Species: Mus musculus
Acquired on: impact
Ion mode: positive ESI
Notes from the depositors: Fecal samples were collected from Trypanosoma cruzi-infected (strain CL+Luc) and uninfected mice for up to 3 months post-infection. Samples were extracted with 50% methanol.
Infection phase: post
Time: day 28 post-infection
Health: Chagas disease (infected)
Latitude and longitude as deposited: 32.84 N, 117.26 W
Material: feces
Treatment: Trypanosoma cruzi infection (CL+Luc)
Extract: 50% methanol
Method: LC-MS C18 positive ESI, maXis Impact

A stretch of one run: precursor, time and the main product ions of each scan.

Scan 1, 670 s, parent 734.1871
-----
117.095: 98
175.137: 90
424.276: 76
438.291: 75
447.295: 76
482.318: 78
679.462: 75
687.139: 76
709.472: 79
731.166: 100
-----

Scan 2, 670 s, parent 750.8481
-----
117.095: 6
438.292: 6
446.287: 7
447.294: 7
475.309: 7
504.331: 7
563.378: 6
621.420: 5
679.459: 6
750.849: 100
-----

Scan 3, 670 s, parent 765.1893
-----
99.085: 4
117.096: 7
157.127: 5
438.290: 5
439.283: 4
468.302: 6
497.324: 5
621.418: 5
679.464: 5
765.190: 100
-----

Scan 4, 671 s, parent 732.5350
-----
117.095: 100
419.263: 74
424.275: 81
447.296: 93
453.297: 97
482.318: 93
505.336: 75
511.338: 76
679.464: 83
730.834: 82
-----

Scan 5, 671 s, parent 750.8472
-----
117.095: 7
389.253: 6
446.287: 6
447.295: 6
475.309: 6
504.329: 6
505.335: 6
679.464: 6
737.503: 6
750.848: 100
-----

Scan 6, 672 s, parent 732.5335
-----
117.095: 98
175.137: 83
424.275: 95
438.291: 80
453.296: 100
467.311: 82
482.315: 91
505.337: 80
679.463: 73
709.471: 74
-----

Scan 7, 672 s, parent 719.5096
-----
117.095: 18
447.296: 15
505.337: 15
701.481: 19
701.812: 17
716.157: 63
716.490: 100
716.825: 67
717.158: 34
717.493: 17
-----

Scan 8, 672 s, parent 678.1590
-----
117.095: 49
389.253: 59
409.270: 44
438.290: 58
447.296: 78
505.337: 52
563.380: 49
674.700: 95
674.951: 100
675.203: 60
-----

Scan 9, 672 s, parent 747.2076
-----
117.095: 89
417.268: 60
446.288: 66
447.293: 71
475.307: 62
504.328: 65
505.334: 59
679.462: 64
721.164: 100
721.495: 73
-----

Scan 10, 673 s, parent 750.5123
-----
117.096: 4
438.291: 5
446.288: 5
447.294: 5
467.310: 4
504.328: 4
505.336: 4
679.461: 4
737.501: 5
750.512: 100
-----

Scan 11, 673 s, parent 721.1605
-----
117.095: 4
402.260: 4
431.282: 5
438.291: 5
447.294: 5
460.301: 5
489.324: 5
563.377: 5
701.813: 5
721.163: 100
-----

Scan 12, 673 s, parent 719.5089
-----
117.095: 39
175.136: 37
431.281: 32
433.278: 33
438.289: 35
447.294: 36
489.324: 34
716.156: 65
716.491: 100
716.824: 62
-----

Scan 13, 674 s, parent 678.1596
-----
117.095: 43
389.251: 36
438.291: 37
447.294: 61
505.336: 51
563.378: 34
674.701: 100
674.949: 98
675.203: 59
675.449: 36
-----

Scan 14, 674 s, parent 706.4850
-----
438.290: 12
447.294: 10
467.311: 10
679.458: 9
686.805: 50
687.139: 48
687.475: 29
687.808: 12
702.815: 10
706.486: 100
-----

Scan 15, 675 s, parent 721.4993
-----
117.096: 7
409.271: 7
431.282: 7
438.293: 7
447.296: 7
460.305: 8
467.313: 7
489.325: 7
679.461: 7
721.499: 100
-----

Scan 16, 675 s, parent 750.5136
-----
117.095: 6
175.137: 4
409.269: 4
417.268: 5
446.290: 5
447.296: 5
475.311: 5
621.421: 4
737.504: 4
750.516: 100
-----

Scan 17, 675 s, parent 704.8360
-----
438.291: 9
467.313: 10
505.337: 9
686.808: 16
687.142: 16
701.482: 64
701.816: 100
702.150: 67
702.485: 31
702.819: 12
-----

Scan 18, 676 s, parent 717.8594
-----
117.096: 77
409.270: 82
438.291: 81
447.296: 88
460.305: 100
467.313: 82
489.324: 77
665.447: 74
679.462: 78
716.159: 79
-----

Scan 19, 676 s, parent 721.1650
-----
117.096: 5
389.255: 4
431.282: 5
438.292: 4
447.297: 5
460.305: 4
467.313: 4
489.325: 5
679.463: 4
721.166: 100
-----

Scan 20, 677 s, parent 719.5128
-----
117.096: 100
431.285: 85
438.290: 77
447.296: 90
460.305: 86
467.313: 78
563.383: 78
621.421: 86
665.447: 84
679.462: 81
-----

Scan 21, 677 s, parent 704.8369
-----
438.292: 17
447.296: 21
467.313: 18
505.338: 17
679.462: 19
686.808: 21
701.482: 62
701.818: 100
702.152: 58
702.487: 32
-----

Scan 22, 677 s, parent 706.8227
-----
409.272: 11
438.293: 13
447.296: 11
467.314: 14
496.334: 12
505.338: 10
679.465: 12
686.808: 16
687.143: 15
706.824: 100
-----

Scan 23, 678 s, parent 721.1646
-----
117.096: 4
431.284: 4
438.292: 5
447.297: 4
460.307: 5
467.313: 4
489.324: 4
505.338: 4
679.465: 4
721.165: 100
-----

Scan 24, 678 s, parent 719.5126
-----
117.095: 100
431.285: 92
433.282: 82
438.292: 85
447.296: 93
460.306: 84
467.313: 82
489.326: 85
505.339: 79
621.422: 79
-----

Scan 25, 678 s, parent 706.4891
-----
389.254: 6
409.271: 8
438.292: 8
447.297: 8
467.314: 8
496.334: 7
505.338: 7
621.422: 7
679.464: 8
706.489: 100
-----

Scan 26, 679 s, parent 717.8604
-----
117.095: 84
409.272: 84
431.283: 88
433.281: 82
438.291: 88
447.296: 86
460.304: 98
467.312: 77
489.327: 100
518.348: 80
-----

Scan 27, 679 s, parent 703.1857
-----
389.255: 57
409.271: 62
438.292: 78
447.296: 69
467.313: 73
496.335: 61
505.338: 55
621.422: 56
679.463: 65
701.484: 100
-----

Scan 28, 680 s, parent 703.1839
-----
389.254: 79
409.271: 93
438.292: 100
447.297: 100
467.313: 99
496.335: 93
505.337: 89
621.422: 87
679.464: 96
701.482: 98
-----

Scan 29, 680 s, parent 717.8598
-----
117.095: 83
402.264: 81
431.284: 92
438.291: 84
447.296: 87
460.304: 100
467.313: 86
489.326: 90
505.337: 78
679.464: 77
-----

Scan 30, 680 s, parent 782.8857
-----
117.096: 100
175.137: 91
439.284: 54
447.297: 59
496.335: 54
526.345: 54
679.463: 56
737.504: 68
779.531: 69
779.869: 56
-----
